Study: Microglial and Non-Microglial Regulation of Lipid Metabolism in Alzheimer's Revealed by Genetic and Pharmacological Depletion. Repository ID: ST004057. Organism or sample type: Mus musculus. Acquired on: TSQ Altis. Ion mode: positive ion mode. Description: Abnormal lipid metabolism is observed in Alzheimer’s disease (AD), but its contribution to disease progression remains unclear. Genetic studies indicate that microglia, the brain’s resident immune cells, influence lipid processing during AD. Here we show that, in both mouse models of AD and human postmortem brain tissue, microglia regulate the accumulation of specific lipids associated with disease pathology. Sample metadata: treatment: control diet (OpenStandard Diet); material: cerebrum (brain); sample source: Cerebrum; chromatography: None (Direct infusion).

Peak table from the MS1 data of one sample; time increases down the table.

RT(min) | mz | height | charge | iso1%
0.43 | 637.8 | 2.0e5 | - | -
0.43 | 561.6 | 1.6e5 | - | -
0.45 | 613.9 | 2.6e5 | - | -
0.45 | 992.5 | 2.3e5 | - | -
0.45 | 566.1 | 2.2e5 | - | -
0.45 | 905.3 | 2.0e5 | - | -
0.45 | 635.7 | 2.0e5 | - | -
0.45 | 591.4 | 1.9e5 | - | -
0.47 | 932.8 | 2.3e5 | - | -
0.47 | 598.5 | 2.2e5 | - | -
0.47 | 967.0 | 2.1e5 | - | -
0.47 | 921.2 | 2.0e5 | - | -
0.47 | 597.7 | 1.9e5 | - | -
0.47 | 628.9 | 1.8e5 | - | -
0.47 | 513.1 | 1.8e5 | - | -
0.48 | 951.8 | 2.6e5 | - | -
0.48 | 702.0 | 2.6e5 | - | -
0.48 | 611.5 | 2.4e5 | - | -
0.48 | 963.0 | 2.4e5 | - | -
0.48 | 973.2 | 2.4e5 | - | -
0.48 | 622.8 | 1.4e5 | - | -
0.50 | 944.1 | 2.6e5 | - | -
0.50 | 647.9 | 2.5e5 | - | -
0.50 | 671.7 | 2.5e5 | - | -
0.50 | 665.8 | 2.4e5 | - | -
0.50 | 647.2 | 2.4e5 | - | -
0.50 | 987.0 | 2.1e5 | - | -
0.50 | 583.7 | 1.9e5 | - | -
0.50 | 510.9 | 1.9e5 | - | -
0.50 | 603.9 | 1.7e5 | - | -
0.50 | 582.3 | 1.7e5 | - | -
0.52 | 939.1 | 2.4e5 | - | -
0.52 | 982.8 | 2.2e5 | - | -
0.52 | 929.9 | 2.1e5 | - | -
0.52 | 539.9 | 1.5e5 | - | -
0.53 | 917.7 | 2.7e5 | - | -
0.53 | 631.9 | 2.6e5 | - | -
0.53 | 666.5 | 2.1e5 | - | -
0.53 | 951.0 | 2.0e5 | - | -
0.53 | 535.8 | 1.9e5 | - | -
0.53 | 584.4 | 1.8e5 | - | -
0.53 | 590.8 | 1.4e5 | - | -
0.55 | 625.4 | 2.3e5 | - | -
0.55 | 605.7 | 2.3e5 | - | -
0.55 | 564.9 | 2.2e5 | - | -
0.55 | 555.5 | 2.1e5 | - | -
0.55 | 988.9 | 2.1e5 | - | -
0.55 | 664.7 | 2.0e5 | - | -
0.55 | 650.0 | 1.9e5 | - | -
0.55 | 626.2 | 1.8e5 | - | -
0.55 | 607.8 | 1.8e5 | - | -
0.55 | 656.0 | 1.7e5 | - | -
0.55 | 609.6 | 1.6e5 | - | -
0.57 | 596.8 | 2.4e5 | - | -
0.57 | 852.0 | 2.4e5 | - | -
0.58 | 686.9 | 2.7e5 | - | -
0.58 | 924.6 | 2.6e5 | - | -
0.58 | 983.3 | 2.4e5 | - | -
0.58 | 615.3 | 2.3e5 | - | -
0.58 | 910.0 | 2.3e5 | - | -
0.58 | 978.4 | 2.2e5 | - | -
0.58 | 621.6 | 2.0e5 | - | -
0.58 | 665.5 | 1.8e5 | - | -
0.58 | 550.1 | 1.7e5 | - | -
0.58 | 513.0 | 1.7e5 | - | -
0.60 | 925.2 | 2.6e5 | - | -
0.60 | 592.8 | 2.5e5 | - | -
0.60 | 888.3 | 2.5e5 | - | -
0.60 | 636.7 | 2.1e5 | - | -
0.60 | 584.9 | 1.9e5 | - | -
0.60 | 620.1 | 1.7e5 | - | -
0.62 | 635.8 | 2.0e5 | - | -
0.62 | 659.0 | 2.0e5 | - | -
0.63 | 872.1 | 2.4e5 | - | -
0.63 | 972.2 | 2.4e5 | - | -
0.63 | 913.2 | 2.3e5 | - | -
0.65 | 869.2 | 2.7e5 | - | -
0.65 | 881.2 | 2.3e5 | - | -
0.65 | 534.2 | 1.8e5 | - | -
0.65 | 557.9 | 1.8e5 | - | -
0.65 | 514.0 | 1.5e5 | - | -
0.67 | 715.1 | 2.5e5 | - | -
0.67 | 980.7 | 2.3e5 | - | -
0.67 | 962.0 | 2.1e5 | - | -
0.68 | 968.9 | 2.7e5 | - | -
0.68 | 610.6 | 2.4e5 | - | -
0.68 | 891.3 | 2.3e5 | - | -
0.68 | 957.8 | 2.2e5 | - | -
0.68 | 560.7 | 1.9e5 | - | -
0.70 | 971.0 | 2.8e5 | - | -
0.70 | 643.7 | 2.4e5 | - | -
0.70 | 616.4 | 2.3e5 | - | -
0.70 | 543.3 | 2.3e5 | - | -
0.70 | 564.6 | 2.2e5 | - | -
0.70 | 609.3 | 2.1e5 | - | -
0.70 | 922.1 | 2.0e5 | - | -
0.72 | 614.7 | 2.7e5 | - | -
0.72 | 690.1 | 2.6e5 | - | -
0.72 | 947.2 | 2.6e5 | - | -
0.72 | 934.7 | 2.5e5 | - | -
